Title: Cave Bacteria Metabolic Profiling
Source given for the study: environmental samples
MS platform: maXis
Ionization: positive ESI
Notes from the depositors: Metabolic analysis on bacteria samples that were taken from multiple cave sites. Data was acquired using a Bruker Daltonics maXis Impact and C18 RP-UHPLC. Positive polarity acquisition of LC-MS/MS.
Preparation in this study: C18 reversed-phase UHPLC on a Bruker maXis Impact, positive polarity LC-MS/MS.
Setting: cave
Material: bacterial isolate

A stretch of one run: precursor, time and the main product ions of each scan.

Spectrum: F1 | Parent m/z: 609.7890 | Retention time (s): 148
pico 215.1391 intens. 999
pico 244.1655 intens. 307
pico 217.1335 intens. 164
pico 277.0849 intens. 121
pico 488.2864 intens. 105
pico 196.0603 intens. 100
pico 216.1423 intens. 91
pico 213.0862 intens. 64
pico 259.0738 intens. 54
pico 229.1189 intens. 53
END

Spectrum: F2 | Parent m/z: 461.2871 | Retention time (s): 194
pico 263.1389 intens. 999
pico 360.1919 intens. 608
pico 223.1553 intens. 371
pico 110.0714 intens. 320
pico 169.1340 intens. 277
pico 251.1494 intens. 234
pico 264.1418 intens. 233
pico 361.1946 intens. 222
pico 178.1334 intens. 211
pico 197.1291 intens. 174
END

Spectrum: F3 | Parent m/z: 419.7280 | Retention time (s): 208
pico 155.0823 intens. 999
pico 230.1144 intens. 859
pico 217.1344 intens. 670
pico 183.1499 intens. 654
pico 337.2245 intens. 418
pico 213.0877 intens. 374
pico 245.1293 intens. 337
pico 252.1350 intens. 313
pico 399.2037 intens. 227
pico 240.1713 intens. 205
END

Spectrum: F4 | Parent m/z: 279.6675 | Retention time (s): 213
pico 120.0816 intens. 999
pico 171.1495 intens. 670
pico 182.1169 intens. 422
pico 199.1436 intens. 175
pico 263.1371 intens. 161
pico 103.0540 intens. 145
pico 121.0849 intens. 141
pico 197.1236 intens. 91
pico 166.0847 intens. 83
pico 104.0575 intens. 78
END

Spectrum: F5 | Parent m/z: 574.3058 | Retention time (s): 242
pico 474.7439 intens. 999
pico 229.1550 intens. 795
pico 475.2467 intens. 483
pico 171.1496 intens. 364
pico 198.0869 intens. 329
pico 215.1386 intens. 306
pico 217.1342 intens. 300
pico 187.1073 intens. 288
pico 426.2180 intens. 262
pico 116.0706 intens. 248
END

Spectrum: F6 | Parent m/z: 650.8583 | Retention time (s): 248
pico 230.1162 intens. 999
pico 183.1517 intens. 714
pico 201.1266 intens. 605
pico 211.1467 intens. 436
pico 337.2276 intens. 362
pico 155.0850 intens. 305
pico 197.1297 intens. 276
pico 244.1321 intens. 273
pico 173.1312 intens. 268
pico 310.2151 intens. 231
END

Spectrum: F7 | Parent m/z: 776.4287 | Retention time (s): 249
pico 245.1151 intens. 999
pico 583.3256 intens. 268
pico 230.1147 intens. 235
pico 725.4221 intens. 169
pico 197.1295 intens. 157
pico 296.1978 intens. 138
pico 246.1181 intens. 120
pico 342.1819 intens. 115
pico 584.3295 intens. 111
pico 455.2677 intens. 110
END

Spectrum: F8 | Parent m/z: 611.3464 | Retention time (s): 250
pico 245.1138 intens. 999
pico 197.1288 intens. 365
pico 296.1964 intens. 278
pico 169.1335 intens. 206
pico 342.1802 intens. 196
pico 583.3221 intens. 170
pico 455.2634 intens. 156
pico 395.2639 intens. 132
pico 246.1163 intens. 115
pico 120.0807 intens. 104
END

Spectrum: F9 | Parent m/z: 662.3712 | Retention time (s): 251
pico 245.1133 intens. 999
pico 496.3099 intens. 180
pico 397.2431 intens. 179
pico 298.1753 intens. 160
pico 583.3204 intens. 154
pico 342.1803 intens. 119
pico 246.1159 intens. 118
pico 455.2624 intens. 110
pico 244.1279 intens. 86
pico 199.1072 intens. 85
END

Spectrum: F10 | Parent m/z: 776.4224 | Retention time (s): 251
pico 245.1129 intens. 999
pico 244.1300 intens. 397
pico 229.1537 intens. 352
pico 583.3234 intens. 278
pico 197.1271 intens. 237
pico 530.2935 intens. 237
pico 211.1440 intens. 230
pico 230.1128 intens. 198
pico 326.2065 intens. 183
pico 331.1630 intens. 167
END

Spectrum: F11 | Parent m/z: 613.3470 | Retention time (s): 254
pico 245.1134 intens. 999
pico 201.1236 intens. 403
pico 197.1283 intens. 392
pico 212.1022 intens. 336
pico 183.1480 intens. 331
pico 169.1331 intens. 320
pico 230.1137 intens. 308
pico 342.1803 intens. 281
pico 116.0702 intens. 260
pico 583.3224 intens. 253
END

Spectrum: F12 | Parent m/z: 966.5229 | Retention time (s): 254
pico 360.1907 intens. 999
pico 508.2739 intens. 228
pico 361.1940 intens. 220
pico 263.1383 intens. 196
pico 607.3400 intens. 138
pico 409.2048 intens. 123
pico 229.1536 intens. 76
pico 326.2044 intens. 59
pico 509.2766 intens. 58
pico 428.2120 intens. 57
END

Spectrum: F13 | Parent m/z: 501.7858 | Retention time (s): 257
pico 229.1542 intens. 999
pico 217.1329 intens. 538
pico 185.1642 intens. 515
pico 136.0754 intens. 505
pico 155.0815 intens. 383
pico 245.1288 intens. 325
pico 286.1742 intens. 277
pico 213.1591 intens. 273
pico 383.2256 intens. 266
pico 120.0813 intens. 225
END

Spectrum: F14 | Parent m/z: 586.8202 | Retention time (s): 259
pico 120.0807 intens. 999
pico 583.3229 intens. 992
pico 231.1227 intens. 728
pico 171.1492 intens. 725
pico 227.1016 intens. 690
pico 342.1797 intens. 681
pico 455.2659 intens. 634
pico 199.1076 intens. 605
pico 217.1328 intens. 601
pico 166.0855 intens. 522
END

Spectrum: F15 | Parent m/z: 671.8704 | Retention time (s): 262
pico 197.1288 intens. 999
pico 169.1334 intens. 802
pico 296.1951 intens. 442
pico 116.0708 intens. 408
pico 230.1127 intens. 386
pico 344.1815 intens. 341
pico 229.1540 intens. 338
pico 227.1005 intens. 305
pico 183.1466 intens. 247
pico 244.1284 intens. 241
END

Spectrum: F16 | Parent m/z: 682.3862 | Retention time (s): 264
pico 360.1895 intens. 999
pico 263.1378 intens. 952
pico 183.1489 intens. 371
pico 120.0799 intens. 345
pico 340.1598 intens. 327
pico 226.1183 intens. 323
pico 229.1547 intens. 314
pico 296.1956 intens. 304
pico 243.1312 intens. 303
pico 197.1287 intens. 265
END

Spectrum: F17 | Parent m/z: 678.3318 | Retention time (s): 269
pico 325.1392 intens. 999
pico 183.1488 intens. 629
pico 353.1339 intens. 549
pico 211.1442 intens. 521
pico 326.2051 intens. 331
pico 258.0613 intens. 281
pico 229.1535 intens. 258
pico 326.1422 intens. 195
pico 116.0706 intens. 153
pico 354.1373 intens. 142
END

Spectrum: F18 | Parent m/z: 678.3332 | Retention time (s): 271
pico 325.1395 intens. 999
pico 183.1487 intens. 606
pico 353.1338 intens. 512
pico 211.1435 intens. 502
pico 326.2058 intens. 255
pico 258.0618 intens. 182
pico 326.1420 intens. 179
pico 229.1539 intens. 120
pico 116.0698 intens. 116
pico 354.1378 intens. 105
END

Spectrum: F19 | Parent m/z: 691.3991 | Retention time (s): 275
pico 227.1027 intens. 999
pico 583.3211 intens. 953
pico 344.1809 intens. 884
pico 211.1437 intens. 591
pico 199.1078 intens. 559
pico 455.2644 intens. 544
pico 183.1487 intens. 538
pico 217.1318 intens. 530
pico 342.1811 intens. 470
pico 245.1282 intens. 397
END

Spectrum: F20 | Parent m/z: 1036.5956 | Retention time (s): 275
pico 344.1806 intens. 999
pico 583.3206 intens. 268
pico 345.1831 intens. 251
pico 926.4926 intens. 232
pico 227.1018 intens. 228
pico 927.4986 intens. 132
pico 584.3242 intens. 86
pico 455.2627 intens. 79
pico 342.1805 intens. 62
pico 229.1163 intens. 61
END

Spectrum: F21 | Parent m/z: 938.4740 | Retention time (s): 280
pico 938.4730 intens. 999
pico 344.1795 intens. 282
pico 351.1798 intens. 247
pico 252.1502 intens. 159
pico 244.1280 intens. 151
pico 323.1845 intens. 145
pico 229.1532 intens. 140
pico 583.3226 intens. 136
pico 596.3043 intens. 120
pico 227.1039 intens. 110
END

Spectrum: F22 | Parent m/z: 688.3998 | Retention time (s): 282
pico 250.1173 intens. 999
pico 211.1422 intens. 892
pico 183.1481 intens. 818
pico 316.1431 intens. 613
pico 583.3159 intens. 505
pico 229.1538 intens. 486
pico 686.3708 intens. 480
pico 685.3652 intens. 433
pico 116.0694 intens. 432
pico 120.0816 intens. 355
END

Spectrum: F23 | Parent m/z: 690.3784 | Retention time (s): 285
pico 245.1139 intens. 999
pico 229.1528 intens. 664
pico 120.0796 intens. 464
pico 211.1420 intens. 441
pico 342.1814 intens. 361
pico 638.3522 intens. 351
pico 583.3223 intens. 302
pico 227.0988 intens. 300
pico 230.1087 intens. 295
pico 455.2639 intens. 290
END

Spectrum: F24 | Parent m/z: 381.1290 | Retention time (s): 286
pico 381.1302 intens. 999
pico 110.0700 intens. 129
pico 129.1026 intens. 112
pico 167.0576 intens. 112
pico 120.0788 intens. 103
pico 235.1172 intens. 94
pico 115.9589 intens. 89
pico 185.0710 intens. 86
pico 270.1882 intens. 75
pico 116.0689 intens. 74
END

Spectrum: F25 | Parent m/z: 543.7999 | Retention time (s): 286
pico 116.0702 intens. 999
pico 229.1549 intens. 752
pico 261.1342 intens. 469
pico 233.1389 intens. 417
pico 136.0763 intens. 379
pico 365.1572 intens. 291
pico 129.1017 intens. 261
pico 183.1482 intens. 256
pico 358.1852 intens. 252
pico 120.0794 intens. 244
END

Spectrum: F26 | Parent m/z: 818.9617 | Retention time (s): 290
pico 344.1791 intens. 999
pico 227.1033 intens. 508
pico 310.2155 intens. 462
pico 710.4242 intens. 449
pico 229.1524 intens. 405
pico 583.3218 intens. 386
pico 116.0672 intens. 355
pico 230.1132 intens. 321
pico 229.1167 intens. 320
pico 302.1482 intens. 310
END

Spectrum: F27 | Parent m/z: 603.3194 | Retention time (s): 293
pico 245.1121 intens. 999
pico 129.1028 intens. 598
pico 351.2156 intens. 471
pico 110.0714 intens. 463
pico 539.2619 intens. 402
pico 229.1583 intens. 366
pico 342.1798 intens. 328
pico 252.1494 intens. 317
pico 120.0799 intens. 293
pico 253.1397 intens. 261
END

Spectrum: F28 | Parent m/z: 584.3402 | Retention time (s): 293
pico 215.1386 intens. 999
pico 243.1478 intens. 528
pico 558.0145 intens. 493
pico 211.1797 intens. 424
pico 229.1346 intens. 416
pico 158.0603 intens. 259
pico 216.1402 intens. 243
pico 342.2145 intens. 235
pico 110.0728 intens. 204
pico 455.9782 intens. 185
END

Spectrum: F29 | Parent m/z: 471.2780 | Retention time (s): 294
pico 269.1845 intens. 999
pico 223.1802 intens. 691
pico 312.1903 intens. 658
pico 326.2066 intens. 254
pico 213.1227 intens. 225
pico 270.1889 intens. 188
pico 110.0959 intens. 141
pico 199.1069 intens. 135
pico 358.1972 intens. 133
pico 155.1199 intens. 127
END

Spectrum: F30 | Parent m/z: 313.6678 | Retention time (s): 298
pico 273.1335 intens. 999
pico 188.0438 intens. 661
pico 231.1233 intens. 388
pico 206.0545 intens. 330
pico 274.1346 intens. 242
pico 205.0728 intens. 209
pico 116.0707 intens. 187
pico 108.0573 intens. 135
pico 231.0874 intens. 129
pico 301.1321 intens. 124
END
